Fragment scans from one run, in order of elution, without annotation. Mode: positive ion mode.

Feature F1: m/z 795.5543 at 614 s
220.035 : 61 | 246.092 : 70 | 345.280 : 51 | 721.520 : 999 | 722.517 : 565 | 723.519 : 103 | 753.508 : 182 | 754.510 : 76 | 793.550 : 55 | 795.550 : 179

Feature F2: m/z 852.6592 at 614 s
309.277 : 124 | 310.283 : 117 | 706.506 : 103 | 808.006 : 919 | 809.010 : 204 | 849.586 : 108 | 849.758 : 238 | 850.643 : 106 | 850.757 : 297 | 852.666 : 999

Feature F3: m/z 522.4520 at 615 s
215.181 : 437 | 227.123 : 999 | 236.151 : 426 | 241.158 : 502 | 241.197 : 437 | 255.173 : 595 | 297.225 : 475 | 301.283 : 486 | 382.350 : 513 | 441.368 : 835

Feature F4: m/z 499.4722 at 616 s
247.243 : 161 | 317.329 : 141 | 319.341 : 156 | 331.338 : 175 | 347.361 : 187 | 349.355 : 243 | 387.408 : 166 | 413.417 : 999 | 414.423 : 288 | 431.427 : 403

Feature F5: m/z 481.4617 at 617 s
163.056 : 535 | 205.132 : 999 | 249.265 : 363 | 257.280 : 388 | 413.425 : 439 | 420.457 : 363 | 431.426 : 787 | 449.405 : 509 | 479.249 : 565 | 479.444 : 782

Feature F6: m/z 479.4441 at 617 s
193.091 : 139 | 209.031 : 117 | 217.118 : 125 | 225.234 : 145 | 242.240 : 117 | 384.062 : 115 | 396.422 : 104 | 445.384 : 110 | 477.286 : 189 | 479.444 : 999

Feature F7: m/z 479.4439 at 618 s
192.144 : 122 | 209.133 : 108 | 237.146 : 74 | 247.171 : 100 | 256.272 : 106 | 302.193 : 77 | 368.349 : 81 | 395.333 : 82 | 476.410 : 78 | 479.447 : 999

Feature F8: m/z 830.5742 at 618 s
184.079 : 75 | 203.140 : 79 | 334.167 : 163 | 335.173 : 127 | 593.282 : 62 | 770.551 : 168 | 771.554 : 121 | 828.571 : 148 | 828.610 : 111 | 830.575 : 999

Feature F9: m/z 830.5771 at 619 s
334.166 : 92 | 335.172 : 111 | 336.172 : 57 | 352.183 : 67 | 353.180 : 56 | 769.551 : 73 | 770.558 : 92 | 771.564 : 143 | 828.683 : 58 | 830.572 : 999

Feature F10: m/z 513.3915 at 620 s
232.138 : 40 | 244.230 : 51 | 429.414 : 52 | 447.423 : 52 | 481.367 : 961 | 482.373 : 299 | 483.371 : 66 | 510.364 : 40 | 511.497 : 64 | 513.392 : 999

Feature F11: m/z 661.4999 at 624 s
177.059 : 71 | 240.236 : 71 | 313.281 : 72 | 349.233 : 196 | 369.313 : 127 | 405.263 : 84 | 411.356 : 64 | 658.614 : 104 | 659.474 : 205 | 661.502 : 999

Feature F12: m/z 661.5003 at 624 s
349.235 : 238 | 351.298 : 226 | 405.250 : 195 | 427.355 : 135 | 629.481 : 154 | 658.504 : 162 | 659.467 : 397 | 659.540 : 164 | 659.614 : 161 | 661.498 : 999

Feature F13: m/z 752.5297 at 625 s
377.321 : 443 | 563.502 : 999 | 564.503 : 455 | 576.509 : 522 | 577.508 : 566 | 589.510 : 568 | 590.520 : 579 | 691.483 : 574 | 692.489 : 692 | 752.523 : 599

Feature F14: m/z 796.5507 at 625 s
171.991 : 214 | 323.295 : 241 | 532.486 : 248 | 641.443 : 229 | 656.537 : 264 | 753.501 : 999 | 754.507 : 399 | 792.487 : 246 | 793.521 : 253 | 794.557 : 229

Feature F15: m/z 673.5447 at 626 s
217.160 : 252 | 377.318 : 455 | 378.300 : 257 | 391.300 : 195 | 395.244 : 448 | 575.506 : 447 | 576.504 : 324 | 671.497 : 234 | 671.555 : 190 | 673.541 : 999

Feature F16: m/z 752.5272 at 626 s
563.510 : 999 | 564.505 : 389 | 576.510 : 435 | 589.523 : 341 | 607.527 : 657 | 608.530 : 468 | 609.534 : 423 | 611.505 : 496 | 691.485 : 687 | 749.536 : 400

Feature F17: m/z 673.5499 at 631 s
190.192 : 194 | 265.253 : 166 | 379.332 : 195 | 395.326 : 425 | 411.372 : 179 | 413.345 : 165 | 575.497 : 195 | 670.631 : 203 | 671.520 : 436 | 673.556 : 999

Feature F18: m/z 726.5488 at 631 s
197.080 : 252 | 235.105 : 260 | 237.112 : 305 | 551.491 : 226 | 554.401 : 227 | 563.503 : 430 | 589.523 : 999 | 666.525 : 567 | 667.525 : 232 | 726.545 : 599

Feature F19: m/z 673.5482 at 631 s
249.181 : 174 | 333.218 : 169 | 377.312 : 482 | 378.299 : 396 | 395.323 : 343 | 429.279 : 167 | 575.506 : 272 | 576.504 : 156 | 671.516 : 226 | 673.543 : 999

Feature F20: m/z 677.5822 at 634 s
351.299 : 452 | 369.310 : 320 | 377.315 : 999 | 378.304 : 507 | 395.327 : 979 | 397.338 : 576 | 413.332 : 293 | 576.506 : 270 | 674.554 : 254 | 677.583 : 540

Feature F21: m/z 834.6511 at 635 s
288.248 : 31 | 309.282 : 59 | 311.282 : 55 | 603.527 : 31 | 652.581 : 54 | 705.481 : 32 | 736.415 : 28 | 832.523 : 30 | 832.576 : 35 | 834.652 : 999

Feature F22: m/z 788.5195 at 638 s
185.080 : 72 | 186.131 : 78 | 198.978 : 131 | 442.241 : 137 | 484.278 : 77 | 506.272 : 116 | 633.546 : 133 | 696.805 : 87 | 785.560 : 136 | 788.515 : 999

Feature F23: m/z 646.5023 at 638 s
177.090 : 223 | 239.167 : 85 | 317.208 : 98 | 337.239 : 193 | 365.191 : 152 | 377.320 : 999 | 378.327 : 270 | 498.378 : 114 | 644.511 : 85 | 644.592 : 193

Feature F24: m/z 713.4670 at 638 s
241.192 : 54 | 551.506 : 54 | 566.345 : 82 | 571.472 : 71 | 573.497 : 63 | 575.503 : 56 | 577.519 : 446 | 590.514 : 55 | 693.495 : 80 | 713.468 : 999

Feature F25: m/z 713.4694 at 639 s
308.298 : 50 | 424.350 : 44 | 566.383 : 56 | 575.503 : 75 | 577.512 : 197 | 590.525 : 49 | 671.460 : 57 | 693.502 : 64 | 711.449 : 41 | 713.464 : 999

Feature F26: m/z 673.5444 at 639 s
177.092 : 284 | 337.233 : 266 | 359.310 : 186 | 377.318 : 224 | 378.290 : 120 | 413.340 : 174 | 559.478 : 290 | 575.498 : 188 | 670.517 : 152 | 673.548 : 999

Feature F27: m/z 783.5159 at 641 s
184.072 : 183 | 195.004 : 999 | 309.277 : 398 | 589.524 : 364 | 611.509 : 330 | 780.491 : 262 | 780.572 : 192 | 781.532 : 241 | 781.582 : 177 | 783.518 : 179

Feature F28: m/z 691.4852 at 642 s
424.145 : 366 | 453.222 : 427 | 551.504 : 999 | 552.510 : 458 | 565.344 : 592 | 566.349 : 441 | 575.503 : 362 | 579.362 : 295 | 590.524 : 346 | 691.475 : 541

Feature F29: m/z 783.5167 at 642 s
184.074 : 155 | 185.075 : 188 | 195.002 : 999 | 251.249 : 220 | 453.800 : 154 | 589.524 : 218 | 590.515 : 213 | 591.529 : 256 | 603.536 : 146 | 611.490 : 155

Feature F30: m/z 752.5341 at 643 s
563.501 : 999 | 564.507 : 389 | 565.339 : 188 | 565.515 : 119 | 576.503 : 123 | 589.525 : 189 | 608.532 : 159 | 611.498 : 146 | 691.483 : 269 | 692.489 : 348

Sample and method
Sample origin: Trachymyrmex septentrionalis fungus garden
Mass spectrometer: maXis
Method: C18 reversed phase, ESI, maXis Q-TOF
Extract: dichloromethane/methanol
Material: fungus garden
Data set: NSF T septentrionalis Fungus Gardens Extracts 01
